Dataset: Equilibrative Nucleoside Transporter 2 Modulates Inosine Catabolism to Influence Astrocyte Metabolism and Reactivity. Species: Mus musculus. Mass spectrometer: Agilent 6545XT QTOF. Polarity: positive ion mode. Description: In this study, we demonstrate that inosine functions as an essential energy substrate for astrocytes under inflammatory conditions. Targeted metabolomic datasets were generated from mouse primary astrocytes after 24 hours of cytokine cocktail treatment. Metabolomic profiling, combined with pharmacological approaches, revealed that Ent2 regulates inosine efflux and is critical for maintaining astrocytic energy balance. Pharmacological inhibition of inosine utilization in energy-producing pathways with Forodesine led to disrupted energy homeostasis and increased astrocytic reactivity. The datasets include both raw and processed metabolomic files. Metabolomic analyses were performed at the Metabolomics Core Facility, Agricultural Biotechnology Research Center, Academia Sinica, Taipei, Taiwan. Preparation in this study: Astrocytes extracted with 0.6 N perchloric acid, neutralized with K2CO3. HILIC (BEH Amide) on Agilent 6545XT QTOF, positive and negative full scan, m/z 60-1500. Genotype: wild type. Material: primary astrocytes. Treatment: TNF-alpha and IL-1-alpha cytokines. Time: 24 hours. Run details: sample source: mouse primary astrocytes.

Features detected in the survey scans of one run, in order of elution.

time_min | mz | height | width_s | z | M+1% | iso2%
8.43 | 147.169 | 2.8e2 | 5 | - | - | -
8.44 | 901.838 | 6.9e2 | 16 | - | - | -
8.44 | 121.064 | 3.3e2 | 3 | - | - | -
8.45 | 84.045 | 4.5e2 | 61 | - | - | -
8.45 | 182.081 | 3.5e2 | 35 | - | - | -
8.46 | 425.362 | 3.6e2 | 18 | - | - | -
8.46 | 826.683 | 3.3e2 | 6 | - | - | -
8.46 | 320.873 | 3.0e2 | 27 | - | - | -
8.47 | 111.081 | 5.2e2 | 16 | - | - | -
8.47 | 223.045 | 2.7e2 | 10 | - | - | -
8.48 | 107.086 | 3.9e2 | 18 | - | - | -
8.49 | 991.819 | 4.4e2 | 15 | - | - | -
8.49 | 99.099 | 3.7e2 | 13 | - | - | -
8.49 | 902.294 | 3.3e2 | 2 | - | - | -
8.50 | 156.139 | 4.7e2 | 10 | - | - | -
8.52 | 73.085 | 3.9e2 | 10 | - | - | -
8.53 | 112.076 | 3.2e2 | 4 | - | - | -
8.53 | 138.951 | 3.1e2 | 12 | - | - | -
8.53 | 125.096 | 2.6e2 | 3 | - | - | -
8.54 | 901.747 | 3.1e2 | 4 | - | - | -
8.54 | 195.122 | 3.1e2 | 9 | - | - | -
8.54 | 337.142 | 2.8e2 | 6 | - | - | -
8.54 | 109.065 | 4.9e2 | 5 | - | - | -
8.56 | 827.019 | 3.4e2 | 4 | - | - | -
8.57 | 202.106 | 2.5e2 | 3 | - | - | -
8.58 | 114.092 | 3.1e2 | 11 | - | - | -
8.58 | 429.240 | 2.2e2 | 5 | - | - | -
8.59 | 116.071 | 4.2e2 | 81 | - | - | -
8.59 | 125.071 | 3.8e2 | 11 | - | - | -
8.59 | 195.138 | 3.4e2 | 26 | - | - | -
8.59 | 447.343 | 3.0e2 | 7 | - | - | -
8.59 | 129.102 | 3.0e2 | 7 | - | - | -
8.60 | 113.108 | 3.0e2 | 5 | - | - | -
8.61 | 124.077 | 4.3e2 | 20 | - | - | -
8.62 | 165.054 | 2.7e2 | 6 | - | - | -
8.63 | 991.820 | 3.0e2 | 5 | - | - | -
8.65 | 138.951 | 3.9e2 | 12 | - | - | -
8.65 | 108.080 | 3.2e2 | 9 | - | - | -
8.65 | 123.116 | 2.6e2 | 4 | - | - | -
8.66 | 155.070 | 4.7e2 | 92 | - | - | -
8.68 | 344.145 | 5.9e2 | 15 | - | - | -
8.68 | 707.261 | 5.7e2 | 17 | - | - | -
8.68 | 112.076 | 3.7e2 | 22 | - | - | -
8.68 | 391.283 | 2.8e2 | 7 | - | - | -
8.69 | 991.920 | 4.6e2 | 2 | - | - | -
8.69 | 115.076 | 4.1e2 | 18 | - | - | -
8.70 | 129.102 | 3.9e2 | 31 | - | - | -
8.70 | 73.085 | 3.5e2 | 14 | - | - | -
8.70 | 447.343 | 2.5e2 | 4 | - | - | -
8.71 | 105.103 | 6.7e2 | 12 | - | - | -
8.71 | 183.102 | 3.0e2 | 4 | - | - | -
8.72 | 86.060 | 1.0e3 | 126 | - | - | -
8.72 | 128.070 | 4.5e2 | 128 | - | - | -
8.72 | 210.196 | 3.4e2 | 17 | - | - | -
8.73 | 223.044 | 3.9e2 | 18 | - | - | -
8.73 | 263.145 | 1.0e3 | 18 | - | - | -
8.74 | 114.092 | 4.4e2 | 23 | - | - | -
8.74 | 137.097 | 2.9e2 | 6 | - | - | -
8.75 | 125.071 | 3.5e2 | 15 | - | - | -
8.75 | 172.181 | 2.8e2 | 3 | - | - | -
8.76 | 400.648 | 4.8e2 | 9 | - | - | -
8.76 | 375.098 | 3.3e2 | 22 | - | - | -
8.76 | 111.044 | 3.0e2 | 4 | - | - | -
8.77 | 447.343 | 2.7e2 | 4 | - | - | -
8.78 | 157.134 | 4.7e2 | 13 | - | - | -
8.78 | 94.065 | 2.9e2 | 5 | - | - | -
8.78 | 121.040 | 2.8e2 | 8 | - | - | -
8.78 | 130.086 | 2.5e2 | 4 | - | - | -
8.82 | 109.064 | 5.5e2 | 13 | - | - | -
8.83 | 156.139 | 3.2e2 | 3 | - | - | -
8.83 | 152.070 | 4.4e2 | 22 | - | - | -
8.84 | 137.097 | 3.5e2 | 3 | - | - | -
8.86 | 124.076 | 4.0e2 | 8 | - | - | -
8.86 | 140.126 | 3.1e2 | 8 | - | - | -
8.86 | 172.181 | 2.5e2 | 4 | - | - | -
8.87 | 275.207 | 8.6e2 | 8 | - | - | -
8.87 | 195.122 | 3.0e2 | 5 | - | - | -
8.88 | 128.126 | 4.1e2 | 15 | - | - | -
8.88 | 113.108 | 3.2e2 | 3 | - | - | -
8.88 | 73.085 | 3.1e2 | 6 | - | - | -
8.88 | 202.105 | 3.0e2 | 17 | - | - | -
8.88 | 425.361 | 3.0e2 | 13 | - | - | -
8.91 | 183.102 | 3.2e2 | 18 | - | - | -
8.92 | 138.951 | 4.1e2 | 8 | - | - | -
8.93 | 320.873 | 3.1e2 | 11 | - | - | -
8.93 | 375.097 | 2.9e2 | 4 | - | - | -
8.94 | 115.076 | 3.8e2 | 6 | - | - | -
8.96 | 121.040 | 2.6e2 | 3 | - | - | -
8.97 | 100.076 | 4.5e2 | 89 | - | - | -
8.98 | 251.982 | 3.1e2 | 16 | - | - | -
8.98 | 125.071 | 3.3e2 | 3 | - | - | -
8.99 | 337.142 | 2.8e2 | 3 | - | - | -
9.00 | 73.085 | 3.5e2 | 5 | - | - | -
9.01 | 195.122 | 3.9e2 | 8 | - | - | -
9.01 | 99.099 | 3.3e2 | 14 | - | - | -
9.01 | 112.076 | 3.0e2 | 6 | - | - | -
9.01 | 195.137 | 2.7e2 | 3 | - | - | -
9.02 | 94.065 | 2.3e2 | 4 | - | - | -
9.03 | 156.139 | 3.7e2 | 22 | - | - | -
9.03 | 152.070 | 3.6e2 | 15 | - | - | -
